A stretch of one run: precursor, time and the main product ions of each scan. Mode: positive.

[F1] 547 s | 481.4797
111.1110 42
159.1124 45
176.1469 52
181.1044 45
198.1853 69
206.1178 100
215.2148 42
226.2135 57
243.2430 66
282.2792 67
299.3253 40
310.2596 39
311.3098 39
437.3456 51

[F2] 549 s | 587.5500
79.0663 3
101.0960 8
117.0906 23
146.1106 6
160.1391 4
175.1330 8
204.1580 5
233.1757 8
291.2121 6
352.2503 3
558.0204 10
584.4526 15
586.0455 9
587.5453 100

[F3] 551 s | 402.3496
111.1183 3
136.0554 7
137.0587 37
138.0683 18
149.0618 4
151.0716 6
159.0872 4
163.0763 8
177.0902 33
178.0936 5
191.1049 10
388.1630 3
400.3576 3
402.3486 100

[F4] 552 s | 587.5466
109.1034 4
117.0921 11
150.0524 3
166.1324 3
175.1350 10
234.1761 4
297.9478 3
349.2612 3
558.0106 7
584.3737 3
584.4487 52
585.4674 6
586.0458 11
587.5509 100

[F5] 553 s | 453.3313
98.9855 50
121.1102 10
137.1212 7
175.0148 9
187.0343 77
195.0668 8
205.0461 6
221.1342 8
265.0818 6
450.3822 13
451.2021 6
451.2322 6
451.4020 5
453.3305 100

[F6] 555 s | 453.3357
123.0967 7
186.9742 6
187.0368 91
188.0378 12
205.0466 12
205.1176 5
233.9065 5
244.8439 4
313.2363 6
409.3735 5
439.3161 5
451.2076 7
451.3832 7
453.3305 100

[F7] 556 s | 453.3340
98.9830 10
152.0811 6
159.9720 4
168.0404 5
170.1553 6
187.0334 48
188.0387 13
283.1631 5
289.9236 4
342.3408 4
450.3796 4
450.9759 4
451.2309 5
453.3384 100

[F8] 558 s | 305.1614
80.0501 100
80.9492 36
81.0516 38
167.0857 38
169.1596 64
179.1438 41
189.0901 36
210.0949 41
225.1113 41
264.7941 46
287.0527 51
291.2199 57
303.0610 46
303.1398 92

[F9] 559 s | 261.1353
104.0493 8
176.1137 4
261.1326 100

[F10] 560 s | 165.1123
82.0671 3
83.0625 16
84.0436 6
123.0582 4
124.0883 100
125.0873 7
149.0703 3
165.1106 33

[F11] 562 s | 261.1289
124.0862 5
201.1049 4
204.0986 5
261.1300 100

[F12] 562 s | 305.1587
80.0496 59
138.0931 7
205.0839 6
210.1356 6
212.2407 10
219.0949 11
221.1355 8
231.1325 5
265.1184 5
286.1802 7
303.1376 21
305.1563 100

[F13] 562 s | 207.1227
82.0645 6
83.0593 13
107.0842 7
123.0512 8
133.0773 7
148.0879 36
149.0861 6
150.0647 9
162.1039 7
163.1221 8
165.1155 100
166.0937 5
192.0754 8
207.1247 78

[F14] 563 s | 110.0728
98.5101 4
110.0722 100

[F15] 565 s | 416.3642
123.0821 6
149.0962 4
150.0694 18
151.0754 70
152.0832 8
163.0781 5
164.0854 5
177.0907 15
191.1060 29
192.1175 5
205.1210 14
414.3513 10
414.3785 11
416.3626 100

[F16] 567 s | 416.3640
119.0867 5
123.0800 4
135.0824 4
138.0678 3
149.1738 2
150.0685 9
151.0750 79
152.0782 9
177.0909 14
191.1084 19
192.1063 3
205.1260 7
387.3342 3
416.3661 100

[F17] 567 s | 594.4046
87.0447 7
99.0836 9
166.0996 9
227.2043 8
247.0364 12
310.2852 8
310.3095 10
356.2855 9
536.0932 9
591.4557 10
591.9309 13
592.3786 9
592.4285 11
594.4089 100

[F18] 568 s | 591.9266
117.0878 48
191.0844 27
200.1268 24
255.2263 23
310.3149 100
311.3225 26
517.3685 21
583.9412 21
588.4224 28
589.3480 26
589.4047 40
589.4382 39
589.4655 37
590.0629 47

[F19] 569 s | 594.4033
133.0869 4
182.0725 3
227.2005 3
255.2328 2
256.2341 3
283.2579 3
310.3102 9
312.2903 3
589.3039 2
591.4188 2
591.4563 5
591.9213 3
592.4246 6
594.4034 100

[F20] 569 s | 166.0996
83.0603 3
97.0738 2
124.0873 55
125.0870 8
126.0738 3
148.0887 3
149.0836 3
166.0971 100

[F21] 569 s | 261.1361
90.9747 53
123.0442 97
155.0822 50
164.0814 79
177.1087 100
183.0678 82
186.0756 65
203.0773 100
242.1261 74

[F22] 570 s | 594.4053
90.9763 4
190.9038 6
199.1737 7
227.1991 15
255.2369 8
280.8256 4
283.2636 11
284.2648 6
310.2434 5
310.3148 12
427.0984 4
463.2488 4
496.3254 4
594.4026 100

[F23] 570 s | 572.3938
83.0881 6
124.0874 8
131.1059 8
229.1388 7
329.7232 6
367.1068 7
371.2300 7
479.0167 9
490.0038 6
569.2952 8
569.4748 7
570.3224 9
570.4115 12
572.3884 100

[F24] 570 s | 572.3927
99.0546 5
109.1015 7
135.1209 6
249.1694 5
283.2606 7
331.1842 5
347.7050 5
391.1891 6
496.3924 5
553.4227 9
569.3043 7
569.3850 8
570.4318 5
572.3929 100

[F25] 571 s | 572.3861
101.0778 5
255.2346 6
293.2297 6
313.3392 6
432.2672 5
520.9747 5
521.4435 5
544.6675 5
554.4357 5
569.4821 10
570.3208 11
570.4136 10
570.5336 9
572.3904 100

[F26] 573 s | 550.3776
168.0374 9
204.1587 7
227.1990 11
234.0242 8
319.2240 8
400.9138 7
480.3332 7
508.2913 7
533.4151 7
536.5023 12
547.3479 16
548.0308 8
548.8533 9
550.3801 100

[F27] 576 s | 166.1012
84.0453 2
85.0432 3
124.0871 83
125.0765 11
149.0941 3
166.0979 100

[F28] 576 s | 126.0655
84.0418 4
84.0535 5
124.0868 13
126.0667 100

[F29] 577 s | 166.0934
83.0595 4
123.0883 6
124.0873 100
125.0566 3
125.0723 5
126.0552 4
149.0716 3

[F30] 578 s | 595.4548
113.0604 5
166.0770 6
225.0442 4
227.1993 12
250.1909 8
310.3144 5
338.3418 5
403.2367 4
435.0327 4
436.3080 5
592.4050 7
592.5413 8
593.5154 5
595.4543 100

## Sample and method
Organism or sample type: Homo sapiens
Acquired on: maXis
Study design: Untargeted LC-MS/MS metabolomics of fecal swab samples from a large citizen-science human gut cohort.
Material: feces
Clinical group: healthy
Extract: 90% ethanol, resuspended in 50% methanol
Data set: AmericanGut3K dataset
